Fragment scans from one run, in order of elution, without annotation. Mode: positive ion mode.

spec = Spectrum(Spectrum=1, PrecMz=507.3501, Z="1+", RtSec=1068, ions={
    211.1771: 4.1,
    453.3411: 10.1,
    471.3541: 40.4,
    489.3111: 100.0,
    490.1371: 4.5
})

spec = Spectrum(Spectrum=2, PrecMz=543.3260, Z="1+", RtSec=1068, ions={
    429.2841: 4.0,
    453.3281: 4.1,
    471.3690: 24.1,
    488.3181: 4.2,
    489.3201: 60.4,
    490.1771: 8.8,
    498.2800: 4.2,
    506.5921: 8.7,
    507.3581: 100.0,
    515.2751: 6.4,
    516.1990: 5.2,
    524.3441: 21.1,
    525.3220: 75.9,
    526.2950: 10.6
})

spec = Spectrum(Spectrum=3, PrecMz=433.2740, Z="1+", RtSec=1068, ions={
    175.2031: 9.8,
    183.1191: 100.0,
    184.0341: 10.1,
    189.0630: 11.2,
    295.2450: 10.5,
    299.1941: 12.9,
    363.2850: 10.0,
    377.2421: 11.3,
    378.2191: 9.8,
    387.1991: 15.4,
    388.1220: 12.1,
    389.1841: 10.3,
    391.2661: 30.7,
    405.2150: 60.4,
    406.2080: 26.7,
    414.4361: 12.9,
    415.2891: 61.1,
    416.2621: 23.9
})

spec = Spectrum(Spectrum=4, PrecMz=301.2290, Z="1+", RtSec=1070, ions={
    133.0471: 27.1,
    145.1361: 32.1,
    159.1360: 28.2,
    161.1660: 25.9,
    173.1381: 33.1,
    185.1061: 26.9,
    199.1190: 32.9,
    201.1151: 26.2,
    213.2180: 29.1,
    215.1720: 36.5,
    225.1671: 49.5,
    227.1881: 25.9,
    241.1901: 41.8,
    243.1720: 100.0,
    255.2030: 45.8,
    265.2471: 38.1,
    271.1700: 35.9,
    283.1761: 96.9
})

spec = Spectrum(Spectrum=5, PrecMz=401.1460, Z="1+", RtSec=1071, ions={
    132.1021: 52.4,
    146.1601: 6.0,
    149.9850: 16.1,
    178.1051: 6.8,
    190.1591: 6.2,
    224.1651: 11.1,
    251.1131: 7.7,
    264.9990: 6.6,
    269.0750: 8.0,
    309.1301: 54.3,
    310.0840: 9.3,
    327.0121: 21.8,
    343.1001: 100.0,
    343.9650: 10.6,
    357.1251: 6.2,
    383.2050: 8.0
})

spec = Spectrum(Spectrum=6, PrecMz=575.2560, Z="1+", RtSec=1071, ions={
    343.1391: 38.7,
    401.1381: 91.1,
    459.1880: 21.0,
    460.2861: 12.3,
    461.2281: 11.7,
    499.1640: 15.1,
    501.2301: 10.7,
    513.1420: 10.1,
    517.3420: 38.5,
    518.3591: 14.0,
    528.3251: 14.3,
    530.2801: 15.5,
    546.2601: 10.4,
    547.2300: 26.1,
    548.2380: 22.0,
    556.1350: 31.2,
    557.1880: 100.0,
    558.2421: 45.8
})

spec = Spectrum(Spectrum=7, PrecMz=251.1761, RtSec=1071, ions={
    80.9461: 11.9,
    85.0180: 5.3,
    87.0580: 5.6,
    99.1150: 42.7,
    141.1510: 5.9,
    143.1661: 31.5,
    157.0661: 59.3,
    175.1161: 62.7,
    193.1051: 5.4,
    233.1661: 100.0,
    234.0940: 4.1
})

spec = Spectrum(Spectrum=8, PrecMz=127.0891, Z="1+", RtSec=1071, ions={
    70.0451: 16.0,
    82.0911: 39.5,
    99.0581: 100.0
})

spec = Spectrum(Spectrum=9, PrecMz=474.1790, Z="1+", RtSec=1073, ions={
    261.0670: 4.2,
    281.0601: 5.6,
    309.1221: 26.2,
    310.0930: 6.8,
    327.0870: 13.6,
    426.1410: 100.0,
    427.1071: 36.9,
    428.1011: 23.4,
    429.1221: 7.6,
    437.3470: 14.6,
    438.2581: 4.8,
    455.2881: 41.0,
    456.1910: 59.8,
    457.1241: 16.8
})

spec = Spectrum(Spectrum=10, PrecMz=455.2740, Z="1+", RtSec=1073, ions={
    145.0961: 4.1,
    163.1100: 5.0,
    201.1081: 4.5,
    285.2141: 6.3,
    309.0800: 5.7,
    351.1510: 7.0,
    369.2251: 7.5,
    370.2950: 4.9,
    377.2841: 7.0,
    410.2220: 6.4,
    419.2721: 15.7,
    426.1110: 16.8,
    427.0911: 5.9,
    436.2131: 16.1,
    437.3631: 100.0,
    438.2761: 14.6
})

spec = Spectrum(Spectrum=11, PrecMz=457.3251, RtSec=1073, ions={
    193.1521: 4.2,
    201.0720: 5.7,
    287.2340: 4.5,
    355.3241: 4.3,
    370.2440: 4.8,
    371.2861: 6.2,
    421.2121: 12.3,
    426.0461: 8.8,
    427.1500: 6.0,
    438.3300: 38.2,
    439.3081: 100.0,
    440.1511: 5.0
})

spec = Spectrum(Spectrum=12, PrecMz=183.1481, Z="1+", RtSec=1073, ions={
    70.0620: 7.6,
    127.0621: 13.5,
    138.1301: 94.9,
    139.1181: 5.9,
    155.1031: 100.0,
    156.0941: 7.3
})

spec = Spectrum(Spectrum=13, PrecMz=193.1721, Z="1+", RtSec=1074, ions={
    70.0310: 31.6,
    105.0761: 43.4,
    107.0901: 23.2,
    119.1031: 15.5,
    133.0950: 22.0,
    138.1301: 11.1,
    150.1851: 8.9,
    151.0951: 15.4,
    151.9711: 23.6,
    164.1350: 5.1,
    165.0931: 33.4,
    166.1551: 19.4,
    174.1321: 5.9,
    175.1411: 100.0,
    176.0711: 7.3
})

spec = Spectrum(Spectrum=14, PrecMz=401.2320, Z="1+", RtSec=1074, ions={
    232.2700: 15.4,
    246.9981: 23.6,
    291.0591: 11.7,
    302.0550: 11.1,
    307.2150: 11.1,
    312.1750: 14.6,
    315.0840: 12.2,
    345.2001: 17.1,
    356.1021: 30.2,
    357.0691: 21.7,
    358.0521: 22.5,
    359.1821: 20.9,
    372.1091: 48.7,
    373.1991: 62.0,
    374.1421: 41.2,
    382.1920: 51.2,
    383.2421: 100.0,
    384.1391: 40.1
})

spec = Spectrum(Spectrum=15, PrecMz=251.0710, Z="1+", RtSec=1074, ions={
    223.1041: 100.0,
    224.0590: 10.9,
    241.1080: 28.8
})

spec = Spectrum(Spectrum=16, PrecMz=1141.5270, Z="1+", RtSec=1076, ions={
    601.2801: 11.5,
    769.3911: 16.8,
    770.2980: 7.2,
    882.4570: 20.9,
    995.4611: 12.9,
    996.4501: 7.0,
    1010.4841: 9.6,
    1011.5060: 7.2,
    1012.5041: 7.2,
    1013.4551: 7.5,
    1028.3580: 12.0,
    1052.3690: 8.3,
    1105.5200: 12.2,
    1106.5181: 6.8,
    1113.4760: 13.6,
    1114.5961: 10.9,
    1123.4940: 100.0,
    1124.4441: 51.2
})

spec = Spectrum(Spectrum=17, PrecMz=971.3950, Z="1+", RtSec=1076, ions={
    318.1070: 4.6,
    523.2140: 5.6,
    541.4171: 11.5,
    559.2690: 6.2,
    599.2070: 21.7,
    727.2101: 7.2,
    785.3060: 5.5,
    795.2650: 7.2,
    802.4620: 5.4,
    815.4061: 4.8,
    825.3951: 14.4,
    843.1960: 6.6,
    883.3230: 7.5,
    926.2250: 6.7,
    935.1871: 6.3,
    943.2980: 15.0,
    953.4161: 100.0,
    954.4031: 31.9
})

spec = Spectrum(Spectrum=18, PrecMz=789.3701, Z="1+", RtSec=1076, ions={
    431.1530: 5.2,
    488.1431: 4.7,
    573.3070: 11.3,
    574.2740: 7.2,
    601.3060: 100.0,
    602.2480: 24.6
})

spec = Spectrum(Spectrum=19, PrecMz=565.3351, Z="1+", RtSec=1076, ions={
    349.2071: 4.7,
    393.2280: 4.3,
    451.2210: 4.9,
    493.3340: 4.2,
    520.2421: 5.8,
    530.3051: 4.7,
    536.2070: 5.8,
    537.3441: 5.2,
    546.3611: 20.0,
    547.3300: 100.0,
    548.3271: 42.2
})

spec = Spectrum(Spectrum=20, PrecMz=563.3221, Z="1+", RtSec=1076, ions={
    267.1240: 9.0,
    363.2071: 15.0,
    391.2280: 10.5,
    433.1561: 15.3,
    449.2220: 10.9,
    476.3251: 9.3,
    488.2990: 9.1,
    501.4091: 10.3,
    517.2590: 24.6,
    518.2250: 29.8,
    519.2560: 20.6,
    527.3751: 15.6,
    533.3130: 27.2,
    535.2930: 28.6,
    536.2430: 30.5,
    545.2820: 100.0,
    546.2421: 73.2,
    547.3060: 58.6
})

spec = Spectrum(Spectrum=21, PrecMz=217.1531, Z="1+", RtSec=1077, ions={
    69.9991: 31.7,
    120.0801: 19.3,
    172.1090: 100.0,
    173.1321: 10.5,
    188.0970: 4.3,
    189.1221: 21.9,
    199.0621: 5.1
})

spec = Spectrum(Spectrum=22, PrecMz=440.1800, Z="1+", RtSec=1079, ions={
    309.1120: 16.8,
    310.0880: 5.3,
    327.0941: 8.9,
    346.1411: 4.4,
    392.1490: 100.0,
    393.1790: 26.6,
    394.1731: 35.9,
    395.1341: 9.0,
    421.2981: 11.7,
    422.1770: 42.7,
    423.1501: 11.1
})

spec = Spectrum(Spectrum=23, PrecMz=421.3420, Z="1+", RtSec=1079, ions={
    263.0970: 12.5,
    281.2581: 10.0,
    291.0911: 25.2,
    309.1821: 7.1,
    335.2201: 11.3,
    336.1121: 6.5,
    346.1001: 6.4,
    376.1981: 23.7,
    391.4030: 6.8,
    392.1680: 100.0,
    393.0580: 7.7,
    394.1331: 4.2,
    403.3320: 34.5,
    404.1821: 4.5
})

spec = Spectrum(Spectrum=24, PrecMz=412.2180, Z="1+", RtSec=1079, ions={
    298.1311: 6.7,
    299.1090: 4.8,
    309.1121: 7.8,
    326.1151: 100.0,
    327.0630: 20.5,
    343.2010: 8.7,
    344.1300: 6.4,
    352.2491: 5.9,
    367.3271: 5.6,
    393.2570: 18.2,
    394.1230: 87.5,
    395.1301: 32.5
})

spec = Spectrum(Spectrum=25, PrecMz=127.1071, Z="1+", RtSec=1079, ions={
    70.0541: 13.6,
    82.0181: 40.6,
    99.1361: 100.0
})

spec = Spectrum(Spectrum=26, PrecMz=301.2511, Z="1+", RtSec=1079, ions={
    145.0481: 22.5,
    161.1351: 23.4,
    173.1201: 32.7,
    185.1421: 20.5,
    199.0970: 20.5,
    213.1141: 23.7,
    225.1901: 35.7,
    227.1911: 19.7,
    241.1171: 27.9,
    243.1280: 54.8,
    244.0931: 20.6,
    245.1201: 18.8,
    255.2261: 37.9,
    265.1861: 32.3,
    273.0970: 35.0,
    274.1451: 28.7,
    283.1490: 100.0,
    284.1111: 28.8
})

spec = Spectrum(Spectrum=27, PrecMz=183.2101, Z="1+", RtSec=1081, ions={
    70.0901: 6.4,
    127.1561: 13.5,
    138.1061: 91.7,
    139.1541: 8.0,
    155.0701: 100.0,
    156.1550: 9.7
})

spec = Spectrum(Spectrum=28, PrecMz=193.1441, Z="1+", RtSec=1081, ions={
    70.0190: 25.5,
    81.0120: 7.9,
    87.0830: 5.7,
    105.1341: 27.9,
    107.0721: 16.5,
    119.0911: 6.2,
    133.1441: 14.3,
    138.0730: 10.7,
    150.0901: 6.5,
    152.0971: 12.6,
    164.1111: 14.1,
    165.1261: 23.8,
    166.1141: 24.6,
    173.9810: 5.2,
    175.1751: 100.0,
    179.0531: 6.0
})

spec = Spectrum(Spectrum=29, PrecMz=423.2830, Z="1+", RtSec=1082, ions={
    253.1850: 4.1,
    257.2960: 4.7,
    277.1400: 5.6,
    295.2090: 7.6,
    309.2241: 4.3,
    319.2371: 9.3,
    322.3711: 4.2,
    325.3801: 4.4,
    335.2510: 7.4,
    337.2130: 10.5,
    351.1761: 4.2,
    363.3801: 5.7,
    395.3931: 9.2,
    405.2941: 100.0,
    406.2050: 13.2
})

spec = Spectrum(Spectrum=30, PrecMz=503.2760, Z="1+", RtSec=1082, ions={
    265.2891: 8.7,
    280.9370: 16.2,
    309.2551: 10.4,
    371.3210: 11.6,
    390.1611: 21.5,
    415.1590: 13.8,
    443.2070: 11.2,
    456.2891: 22.6,
    457.2321: 13.0,
    458.2050: 16.0,
    459.2511: 19.4,
    466.1171: 11.6,
    467.2321: 13.0,
    474.1960: 29.1,
    475.2811: 22.7,
    484.2391: 39.6,
    485.2720: 100.0,
    486.1541: 14.7
})

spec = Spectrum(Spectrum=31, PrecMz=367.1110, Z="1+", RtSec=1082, ions={
    277.0940: 100.0,
    278.0470: 18.4,
    349.0661: 43.5,
    350.0410: 9.5
})

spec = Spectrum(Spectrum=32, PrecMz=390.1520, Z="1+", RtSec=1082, ions={
    259.0760: 18.8,
    277.0561: 100.0,
    278.0811: 16.7
})

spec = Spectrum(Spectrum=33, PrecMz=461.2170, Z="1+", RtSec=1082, ions={
    293.0590: 7.0,
    349.0901: 70.1,
    387.1501: 6.9,
    397.0921: 6.5,
    398.1980: 6.2,
    400.3381: 7.1,
    405.1411: 7.6,
    415.1970: 13.3,
    416.1981: 18.6,
    417.2621: 7.2,
    424.2150: 10.7,
    425.2310: 15.4,
    432.2341: 17.5,
    433.1331: 35.3,
    434.1790: 17.2,
    442.2350: 59.7,
    443.2570: 100.0,
    444.2650: 29.1
})

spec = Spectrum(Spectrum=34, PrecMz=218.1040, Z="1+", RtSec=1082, ions={
    131.0810: 13.5,
    144.0130: 14.8,
    145.0301: 23.6,
    147.1091: 39.3,
    159.1211: 39.9,
    160.0811: 13.9,
    161.1041: 29.1,
    162.0541: 30.1,
    172.0381: 95.1,
    173.0051: 25.2,
    175.1061: 29.4,
    176.0510: 15.2,
    177.0961: 29.9,
    189.1411: 59.4,
    190.0861: 100.0,
    191.0801: 29.0,
    199.1301: 42.9,
    200.1031: 44.6
})

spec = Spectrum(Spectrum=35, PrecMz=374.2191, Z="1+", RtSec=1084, ions={
    241.2461: 5.6,
    328.2560: 100.0,
    329.2111: 23.4,
    330.1350: 8.0,
    346.2310: 14.0,
    347.1530: 6.5,
    356.1931: 36.9,
    357.2010: 12.7
})

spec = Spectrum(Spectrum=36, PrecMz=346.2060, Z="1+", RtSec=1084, ions={
    233.1061: 7.3,
    239.2351: 4.2,
    261.0830: 100.0,
    262.0521: 22.7,
    278.1381: 13.0,
    279.1341: 13.7,
    285.2111: 4.8,
    300.2490: 8.2,
    302.2411: 4.8,
    304.2881: 6.1,
    318.2361: 90.7,
    319.1931: 27.5,
    328.2101: 76.6,
    329.1711: 21.4
})

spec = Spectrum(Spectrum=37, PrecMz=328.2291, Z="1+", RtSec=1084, ions={
    145.1921: 9.5,
    185.1031: 8.9,
    197.1221: 10.1,
    213.2381: 30.0,
    239.2030: 81.7,
    240.2231: 19.0,
    241.2511: 54.2,
    242.1691: 11.9,
    267.2391: 25.5,
    268.2090: 8.7,
    272.0881: 10.5,
    286.1460: 19.0,
    287.1091: 9.0,
    300.2691: 94.1,
    301.2791: 25.1,
    309.2251: 11.9,
    310.2280: 100.0,
    311.1821: 28.5
})

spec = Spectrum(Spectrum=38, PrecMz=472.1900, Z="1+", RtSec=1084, ions={
    426.2251: 8.5,
    427.1960: 4.0,
    444.2150: 100.0,
    445.2140: 27.1,
    453.2940: 12.9,
    454.1950: 22.2,
    455.2240: 9.5
})

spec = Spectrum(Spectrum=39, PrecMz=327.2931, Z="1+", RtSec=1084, ions={
    109.1180: 12.2,
    127.0961: 100.0,
    300.1050: 9.3
})

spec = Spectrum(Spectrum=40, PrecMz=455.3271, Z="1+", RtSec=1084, ions={
    267.2650: 5.6,
    324.1490: 5.4,
    333.2111: 4.2,
    369.2341: 12.7,
    419.2551: 22.6,
    436.2171: 9.3,
    437.2910: 100.0,
    438.2031: 10.2
})

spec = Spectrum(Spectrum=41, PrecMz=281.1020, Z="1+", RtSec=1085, ions={
    97.0121: 49.0,
    109.0711: 10.1,
    119.0341: 88.9,
    127.0451: 25.0,
    137.1291: 15.9,
    145.0531: 15.9,
    215.0220: 11.3,
    233.0791: 9.0,
    245.0920: 7.8,
    263.0651: 100.0
})

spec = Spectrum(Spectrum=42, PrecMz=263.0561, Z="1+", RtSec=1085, ions={
    108.9941: 6.3,
    119.0221: 63.4,
    127.0050: 10.1,
    233.0601: 96.4,
    245.0451: 100.0
})

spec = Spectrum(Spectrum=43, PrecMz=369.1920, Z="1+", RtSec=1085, ions={
    105.1061: 37.2,
    185.1460: 11.7,
    239.0731: 29.3,
    249.2230: 12.7,
    257.1391: 17.1,
    263.1410: 15.2,
    299.1140: 14.1,
    311.2471: 15.0,
    323.2010: 26.1,
    324.1880: 23.9,
    325.1301: 13.9,
    326.1790: 15.7,
    333.1520: 13.3,
    340.2090: 43.9,
    341.2350: 71.4,
    350.2121: 59.8,
    351.2060: 100.0,
    352.1960: 59.3
})

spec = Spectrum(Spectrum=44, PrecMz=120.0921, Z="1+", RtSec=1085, ions={
    79.1040: 9.9,
    91.0741: 11.8,
    93.0371: 64.7,
    103.0260: 100.0,
    104.0190: 4.7,
    115.1500: 4.7
})

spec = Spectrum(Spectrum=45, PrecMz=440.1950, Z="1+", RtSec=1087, ions={
    309.1291: 17.2,
    327.1021: 7.1,
    346.1620: 4.5,
    392.1780: 100.0,
    393.1300: 27.9,
    394.1420: 33.5,
    395.1560: 8.3,
    422.1820: 38.1,
    423.1511: 11.5
})

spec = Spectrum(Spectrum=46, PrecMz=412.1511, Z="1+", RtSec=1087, ions={
    299.1570: 9.7,
    309.2751: 7.4,
    310.2180: 5.6,
    326.1520: 100.0,
    327.1001: 15.6,
    366.1821: 5.4,
    393.2281: 8.8,
    394.1721: 96.4,
    395.0061: 28.2
})

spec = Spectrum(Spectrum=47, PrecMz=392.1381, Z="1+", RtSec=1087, ions={
    233.0660: 12.5,
    261.1021: 58.9,
    262.1331: 17.9,
    279.1050: 20.9,
    280.0221: 9.2,
    346.1721: 100.0,
    347.1181: 32.0
})

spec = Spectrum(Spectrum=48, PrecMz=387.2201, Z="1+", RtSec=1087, ions={
    119.0621: 19.0,
    127.0681: 24.2,
    137.1180: 5.2,
    145.0691: 7.8,
    203.1231: 5.1,
    233.0661: 19.7,
    245.0961: 12.8,
    263.1031: 42.7,
    265.1261: 29.5,
    267.1100: 4.2,
    281.0511: 100.0,
    281.9280: 6.8,
    369.2201: 29.9
})

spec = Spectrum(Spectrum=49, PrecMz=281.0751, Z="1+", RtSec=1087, ions={
    91.0950: 5.8,
    97.0411: 24.9,
    108.9940: 4.8,
    119.0780: 67.2,
    127.0150: 17.7,
    137.0911: 19.7,
    145.0261: 11.5,
    215.0961: 8.4,
    263.0431: 100.0,
    263.8951: 13.0
})

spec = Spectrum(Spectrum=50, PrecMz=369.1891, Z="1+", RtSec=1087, ions={
    105.0381: 100.0,
    106.0730: 5.0,
    111.0910: 5.9,
    112.8791: 5.0,
    181.0931: 4.5,
    185.1180: 5.9,
    197.0410: 7.3,
    198.9450: 4.8,
    216.1160: 5.9,
    240.1860: 5.2,
    249.0341: 37.5,
    249.9981: 15.1,
    263.1291: 19.8,
    281.1910: 4.7,
    285.1450: 4.8,
    327.1240: 4.6,
    351.1210: 6.4,
    352.0360: 11.9
})

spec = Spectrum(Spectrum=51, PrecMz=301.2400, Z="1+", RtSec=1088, ions={
    133.1631: 25.8,
    145.0591: 24.4,
    147.1121: 26.3,
    159.1801: 30.7,
    161.1521: 25.6,
    173.1731: 33.8,
    185.1951: 33.5,
    199.1750: 28.3,
    201.2111: 28.9,
    215.1641: 39.1,
    225.1871: 42.1,
    227.1541: 22.7,
    241.1181: 39.0,
    243.1260: 87.7,
    255.1651: 36.0,
    265.2521: 34.4,
    271.1771: 35.1,
    283.2271: 100.0
})

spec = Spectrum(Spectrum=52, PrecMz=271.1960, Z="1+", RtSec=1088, ions={
    146.9700: 12.1,
    157.0860: 13.8,
    159.1251: 19.0,
    161.1470: 15.4,
    163.1811: 13.9,
    170.9040: 10.1,
    175.1690: 11.8,
    201.1660: 33.5,
    203.2031: 36.8,
    211.1840: 10.5,
    213.0120: 14.1,
    215.1701: 43.1,
    225.1730: 72.5,
    226.0521: 18.5,
    228.0591: 17.4,
    229.1211: 28.7,
    243.1730: 26.6,
    253.1501: 100.0
})

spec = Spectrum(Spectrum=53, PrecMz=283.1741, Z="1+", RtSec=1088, ions={
    161.1060: 15.1,
    171.0190: 20.2,
    173.0971: 12.0,
    185.0140: 13.6,
    199.0851: 14.1,
    200.1050: 12.4,
    209.1211: 18.9,
    213.1491: 36.2,
    215.1861: 14.6,
    223.1611: 32.5,
    225.1730: 33.9,
    226.1610: 13.6,
    227.2261: 37.5,
    241.1550: 51.9,
    255.1500: 41.6,
    256.1001: 17.8,
    265.1840: 100.0,
    266.1950: 22.2
})

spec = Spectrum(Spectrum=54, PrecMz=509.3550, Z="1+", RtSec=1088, ions={
    211.1201: 8.0,
    437.2791: 5.5,
    455.3430: 17.9,
    473.3560: 45.6,
    490.2771: 4.4,
    491.3381: 100.0
})

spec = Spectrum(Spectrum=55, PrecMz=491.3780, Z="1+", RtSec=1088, ions={
    211.1651: 7.1,
    437.3661: 12.5,
    455.3291: 48.3,
    473.3501: 100.0
})

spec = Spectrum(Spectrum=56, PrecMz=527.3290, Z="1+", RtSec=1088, ions={
    455.3411: 16.6,
    473.2921: 55.6,
    490.2821: 4.2,
    491.3340: 100.0,
    492.2921: 6.6,
    508.4641: 9.9,
    509.3300: 76.3,
    510.2901: 29.6
})

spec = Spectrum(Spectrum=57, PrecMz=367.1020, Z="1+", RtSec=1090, ions={
    277.0570: 100.0,
    278.0251: 19.5,
    349.0481: 37.4,
    350.0140: 9.8
})

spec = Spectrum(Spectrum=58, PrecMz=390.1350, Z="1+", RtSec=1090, ions={
    259.0621: 22.0,
    277.0511: 100.0,
    278.0650: 14.7
})

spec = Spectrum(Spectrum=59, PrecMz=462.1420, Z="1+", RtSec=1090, ions={
    277.2881: 7.7,
    279.1571: 10.1,
    331.0781: 7.4,
    349.1071: 100.0,
    350.0421: 20.6,
    401.2360: 10.2,
    407.4670: 6.4,
    415.1871: 8.0,
    416.2681: 12.2,
    417.3430: 18.5,
    419.2550: 8.0,
    425.3201: 17.3,
    433.2851: 16.8,
    434.1821: 21.5,
    435.2771: 6.0,
    443.2841: 56.0,
    444.2321: 47.5,
    445.3511: 30.9
})

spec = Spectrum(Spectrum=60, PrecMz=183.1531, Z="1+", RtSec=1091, ions={
    70.0601: 5.8,
    127.0711: 15.6,
    155.1951: 100.0,
    156.1410: 9.6
})

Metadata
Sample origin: Trichophyton erinacei
Mass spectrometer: Orbitrap Fusion
Extract: HP-20 resin, acetone eluate
Strain: IMI 101051
Material: culture broth extract
Medium: Sabouraud dextrose broth
Dataset: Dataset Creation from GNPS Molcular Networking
